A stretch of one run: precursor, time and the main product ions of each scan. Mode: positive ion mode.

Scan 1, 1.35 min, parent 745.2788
mz_array: [70.001,120.048,121.052,136.043,182.043,189.068,203.045,235.072,236.076,245.055,246.061,292.099,302.079,303.078,329.114,330.116,371.103,417.102]
intensity_array: [8.6,100.0,12.7,7.8,10.4,6.5,5.2,39.2,7.5,78.4,9.9,5.9,22.4,6.0,5.9,6.5,5.8,13.5]

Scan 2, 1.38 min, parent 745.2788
mz_array: [120.045,245.071,296.153,359.822,404.161,417.101,417.128,431.096,444.134,518.183,536.178,537.183,564.183,565.183,565.216,566.183,567.177,614.199,614.248,681.237,730.272,745.271]
intensity_array: [15.6,7.6,12.0,14.6,10.4,27.0,12.6,11.4,8.0,14.5,9.2,7.7,87.5,32.4,14.0,9.0,12.2,8.5,15.1,8.2,10.3,100.0]

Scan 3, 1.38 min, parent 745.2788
mz_array: [71.002,86.067,88.009,119.014,120.048,121.051,127.016,136.041,203.050,217.061,225.086,229.056,229.121,235.075,245.056,274.081,284.067,302.072,302.090,389.103,399.088,518.168]
intensity_array: [12.5,13.5,11.8,10.7,100.0,25.0,10.9,17.3,14.7,15.8,13.4,10.9,12.4,39.5,97.1,13.8,11.6,34.5,33.7,12.4,14.8,12.8]

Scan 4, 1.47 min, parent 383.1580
mz_array: [70.036,86.069,124.039,136.014,136.046,148.029,159.052,180.026,187.068,188.000,209.031,225.118,229.125,237.034,266.118,271.094,273.047,336.104,357.051,365.134,368.099,368.144]
intensity_array: [67.5,49.9,36.5,36.6,57.7,37.0,33.8,34.8,30.7,34.5,100.0,50.3,29.5,36.3,39.6,29.6,47.3,44.4,25.5,41.9,37.7,61.1]

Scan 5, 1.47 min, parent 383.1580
mz_array: [70.037,85.013,86.064,97.029,99.989,111.023,112.038,121.032,147.010,182.046,183.055,188.075,202.075,237.011,272.024,278.033,280.101,297.004,299.010,309.056,323.113,328.013]
intensity_array: [100.0,17.1,15.5,28.2,21.0,21.1,20.6,14.8,16.9,19.5,30.1,15.3,23.7,14.5,23.4,20.9,16.0,21.8,15.4,15.9,19.2,14.6]

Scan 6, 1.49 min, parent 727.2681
mz_array: [118.053,245.050,318.136,341.101,390.135,426.135,437.173,438.162,483.159,517.164,565.161,584.253,596.249,614.336,663.247,681.257,682.246,686.402,709.246,710.272,711.237,724.497]
intensity_array: [24.0,46.0,11.6,13.1,24.1,18.7,16.1,14.1,27.7,11.7,15.2,16.8,11.8,21.3,12.0,100.0,31.9,11.9,61.6,60.4,15.2,17.0]

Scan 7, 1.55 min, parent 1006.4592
mz_array: [472.009,619.481,1006.474]
intensity_array: [0.7,0.5,100.0]

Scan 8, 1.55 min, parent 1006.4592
mz_array: [297.105,934.468]
intensity_array: [66.2,100.0]

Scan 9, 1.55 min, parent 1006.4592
mz_array: [326.111,746.320,934.477,935.484,962.465,978.486,988.363,988.440,1006.473]
intensity_array: [0.7,0.6,1.4,0.8,0.9,0.8,0.6,0.5,100.0]

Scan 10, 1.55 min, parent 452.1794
mz_array: [70.035,72.048,86.068,130.027,185.048,191.052,191.080,219.093,256.039,296.158,312.125,324.151,338.071,338.178,339.063,339.124,340.090,340.134,361.204,381.177,434.206,436.066]
intensity_array: [53.1,29.2,100.0,29.4,19.8,41.4,30.2,26.5,23.5,32.2,29.1,73.0,27.8,22.6,65.6,51.0,19.9,21.6,29.9,30.0,23.8,20.2]

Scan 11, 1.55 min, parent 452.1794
mz_array: [70.036,71.040,86.065,117.043,126.019,138.018,139.084,177.030,181.100,193.989,213.110,251.103,268.095,280.069,284.086,294.081,324.160,339.062,340.066,406.155,423.405,436.201]
intensity_array: [52.0,10.8,100.0,10.6,12.0,23.9,12.2,10.4,10.6,9.5,7.9,33.5,9.2,10.4,7.7,8.9,9.1,87.7,18.3,7.7,8.7,10.7]

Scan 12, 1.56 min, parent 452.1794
mz_array: [57.042,60.981,68.018,70.037,71.036,72.054,83.018,86.068,87.068,111.025,141.034,141.069,142.055,165.066,166.014,187.063,194.051,224.993,242.039,264.162,293.114,339.065]
intensity_array: [29.9,24.7,31.3,100.0,31.9,28.2,26.6,50.9,23.9,21.4,22.6,29.1,21.4,24.3,21.7,19.6,22.2,20.4,20.6,19.9,20.2,22.1]

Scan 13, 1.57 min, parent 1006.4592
mz_array: [220.862,441.494,616.262,843.412,1006.468]
intensity_array: [0.6,1.0,0.7,0.6,100.0]

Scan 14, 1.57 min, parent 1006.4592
mz_array: [403.132,438.476,448.167,480.226,589.278,919.432,1000.613,1006.469]
intensity_array: [0.6,0.5,0.7,1.7,0.6,1.2,0.8,100.0]

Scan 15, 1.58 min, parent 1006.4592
mz_array: [132.099,235.146,247.142,370.131,383.218,496.091,506.210,537.326,556.217,587.265,591.301,674.352,776.392,819.390,848.430,864.360,919.464,934.473,935.487,978.446,979.465,1006.467]
intensity_array: [1.0,1.4,0.9,1.2,1.0,1.1,0.8,0.7,0.7,1.6,0.6,0.7,0.7,0.6,0.9,0.7,0.7,1.9,0.8,0.7,0.6,100.0]

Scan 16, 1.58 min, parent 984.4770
mz_array: [182.100,270.139,326.196,337.222,454.218,491.193,556.433,571.237,577.288,581.346,589.261,590.271,602.247,609.346,611.275,685.855,722.335,956.473,956.522,966.464,978.219,984.484]
intensity_array: [0.9,1.2,1.6,1.0,1.4,1.0,0.8,2.6,1.4,0.8,1.4,1.6,1.1,1.3,1.4,2.0,0.9,2.0,1.5,0.8,0.9,100.0]

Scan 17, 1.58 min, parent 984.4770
mz_array: [70.064,183.153,337.238,365.204,377.181,380.913,383.244,458.211,478.205,537.238,594.249,599.298,604.227,620.253,641.304,695.720,956.492,956.517,957.485,966.458,967.472,984.483]
intensity_array: [4.4,3.8,2.8,2.4,2.0,2.2,1.7,2.8,1.6,1.6,1.6,1.7,2.8,4.9,3.0,2.2,2.9,2.5,1.9,3.0,2.7,100.0]

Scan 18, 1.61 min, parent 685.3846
mz_array: [86.094,159.083,160.037,230.172,263.149,303.162,319.368,325.147,342.240,362.220,473.831,475.250,476.278,570.319,572.289,572.328,573.329,583.917,611.413,651.922,669.271,685.388]
intensity_array: [5.6,2.0,2.6,1.7,1.8,4.0,1.9,2.4,2.2,4.0,1.3,1.3,1.7,7.5,5.2,1.4,1.4,2.0,2.1,1.5,2.4,100.0]

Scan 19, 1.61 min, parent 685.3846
mz_array: [159.091,186.048,229.151,231.108,300.146,317.099,342.217,360.185,374.940,391.197,398.219,408.182,437.128,459.259,475.273,494.171,542.326,554.249,554.306,572.300,668.320,685.390]
intensity_array: [2.7,2.8,4.4,3.1,3.3,3.3,3.8,3.4,3.6,2.9,3.9,4.5,2.7,3.3,2.8,2.7,3.4,5.3,2.4,10.9,2.9,100.0]

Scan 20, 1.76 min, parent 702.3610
mz_array: [255.094,272.251,313.185,328.122,329.129,331.079,339.143,342.232,353.144,368.225,405.161,432.173,439.286,563.485,574.345,575.349,588.814,606.353,612.894,653.346,677.677,702.371]
intensity_array: [3.8,4.0,3.1,3.7,3.8,3.8,4.1,6.3,3.6,3.2,4.7,5.1,3.6,5.4,5.0,4.8,3.8,3.4,4.6,10.8,7.1,100.0]

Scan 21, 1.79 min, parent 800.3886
mz_array: [237.078,728.366,757.994,800.392]
intensity_array: [0.6,0.7,0.8,100.0]

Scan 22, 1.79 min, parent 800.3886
mz_array: [265.135,290.135,453.170,460.166,502.133,552.244,756.373,763.158,764.373,800.392]
intensity_array: [0.5,0.7,0.5,0.5,0.5,0.5,0.9,0.6,0.6,100.0]

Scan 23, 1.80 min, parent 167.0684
mz_array: [51.010,55.005,55.042,56.966,65.025,66.031,69.021,69.994,77.027,78.029,80.018,89.025,91.040,113.030,114.026,115.041,123.076,128.051,136.070,139.042,140.044,151.070]
intensity_array: [6.4,29.3,9.4,10.7,35.5,15.8,17.0,5.7,40.1,24.9,14.6,39.2,40.8,16.9,11.8,100.0,10.9,12.8,20.2,10.3,13.0,14.2]

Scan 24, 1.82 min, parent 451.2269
mz_array: [69.061,81.062,109.091,123.032,169.038,182.901,183.051,184.066,242.151,251.192,253.120,277.092,294.040,296.157,333.155,334.173,352.140,376.276,395.158,396.157,396.714,397.148]
intensity_array: [14.5,18.5,9.7,10.6,12.9,10.4,71.7,16.1,14.1,12.8,9.1,23.9,11.4,12.0,16.9,9.5,28.5,10.5,100.0,59.7,12.8,9.6]

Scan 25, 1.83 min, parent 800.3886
mz_array: [277.051,284.180,337.023,373.159,451.217,505.154,530.265,562.257,566.219,581.015,594.123,611.279,612.189,615.263,661.234,701.364,704.231,721.326,728.273,756.355,757.411,800.386]
intensity_array: [7.5,6.5,10.0,14.9,8.5,12.3,10.3,6.2,9.7,17.2,7.7,10.3,25.0,13.0,6.7,16.8,8.9,21.6,12.6,8.4,6.6,100.0]

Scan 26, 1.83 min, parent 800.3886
mz_array: [141.093,155.076,160.027,173.041,205.800,211.133,270.119,366.105,373.139,397.211,431.158,455.250,474.168,498.136,514.172,519.073,522.276,535.259,583.237,666.263,783.447,800.391]
intensity_array: [17.4,13.0,22.2,15.4,22.9,26.0,13.7,18.6,17.0,26.9,18.4,12.1,14.2,15.9,30.3,13.6,18.5,22.8,13.6,14.8,13.6,100.0]

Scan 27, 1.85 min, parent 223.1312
mz_array: [67.045,71.072,72.068,83.075,86.083,95.073,97.050,98.963,109.065,111.034,119.075,121.050,122.050,147.102,153.040,165.115,166.109,167.053,181.109,182.102,195.121,208.124]
intensity_array: [32.4,60.1,22.5,17.8,47.2,25.2,64.5,51.3,37.4,56.8,19.6,69.2,22.2,33.5,20.2,54.1,60.7,70.9,97.0,27.4,100.0,28.2]

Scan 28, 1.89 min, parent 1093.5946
mz_array: [556.896,587.231,936.019,1030.962,1085.942,1086.691,1093.602]
intensity_array: [1.4,1.7,2.2,1.2,0.8,0.9,100.0]

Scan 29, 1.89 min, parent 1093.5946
mz_array: [462.300,496.301,626.550,658.347,677.263,738.097,778.282,959.158,1064.425,1087.030,1093.606]
intensity_array: [2.6,9.3,2.6,1.0,7.0,5.4,3.0,2.7,1.1,0.6,100.0]

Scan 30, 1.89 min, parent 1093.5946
mz_array: [235.116,316.057,323.034,413.887,436.168,496.977,537.172,559.256,601.246,642.245,666.294,690.249,846.034,959.503,1009.392,1014.309,1049.575,1049.627,1052.546,1053.533,1067.621,1093.604]
intensity_array: [6.8,4.8,4.3,14.0,8.1,3.3,3.3,7.5,3.9,6.4,9.4,6.8,5.4,9.0,3.0,4.0,6.7,4.0,4.2,6.0,3.2,100.0]

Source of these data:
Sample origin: Antarctic bacteria
MS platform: Agilent QTOF
Study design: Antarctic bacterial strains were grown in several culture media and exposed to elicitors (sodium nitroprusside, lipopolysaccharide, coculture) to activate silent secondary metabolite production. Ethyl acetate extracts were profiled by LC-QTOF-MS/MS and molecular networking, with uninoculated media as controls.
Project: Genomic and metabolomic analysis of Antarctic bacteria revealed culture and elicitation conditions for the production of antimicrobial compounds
